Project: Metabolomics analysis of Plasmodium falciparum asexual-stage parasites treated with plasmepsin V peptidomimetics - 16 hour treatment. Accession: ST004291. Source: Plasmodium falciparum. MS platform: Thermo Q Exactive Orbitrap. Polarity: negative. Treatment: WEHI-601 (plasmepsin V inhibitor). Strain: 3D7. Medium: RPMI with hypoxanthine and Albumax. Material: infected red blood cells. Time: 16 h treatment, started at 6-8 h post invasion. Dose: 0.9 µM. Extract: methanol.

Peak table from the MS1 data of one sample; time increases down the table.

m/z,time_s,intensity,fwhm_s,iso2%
514.408,1700,5.3e4,7,-
284.268,1701,1.0e5,8,-
570.268,1701,9.6e4,4,-
94.993,1701,8.0e4,6,-
137.941,1702,1.2e5,12,-
663.258,1702,8.9e4,24,-
248.973,1703,1.0e5,10,-
266.090,1703,7.0e4,6,-
645.147,1704,6.9e4,6,-
533.253,1706,7.8e4,17,-
239.140,1706,6.5e4,17,-
623.242,1706,6.3e4,18,-
144.111,1706,5.7e4,4,-
603.156,1707,8.9e4,7,-
725.260,1707,4.5e4,8,-
667.130,1708,6.3e4,8,-
417.976,1708,5.0e4,21,-
170.028,1709,1.0e5,12,-
103.015,1709,6.0e4,9,-
129.092,1709,5.3e4,7,-
118.041,1710,8.1e4,18,-
96.988,1710,7.4e4,10,-
391.296,1710,5.0e4,4,-
229.110,1712,2.3e5,22,-
656.138,1712,5.5e4,16,-
227.130,1713,5.3e4,14,-
163.113,1713,4.7e4,11,-
168.050,1715,5.6e4,44,-
312.011,1716,8.1e4,64,-
652.788,1717,1.1e5,89,-
276.110,1717,8.4e4,19,-
707.771,1717,5.0e4,9,-
225.124,1717,4.8e4,10,-
163.051,1718,8.9e4,21,-
120.046,1718,6.5e4,21,-
165.031,1719,8.9e4,18,-
214.118,1719,7.5e4,21,-
348.023,1722,6.3e4,21,-
96.988,1725,7.7e4,11,-
216.994,1726,8.3e4,19,-
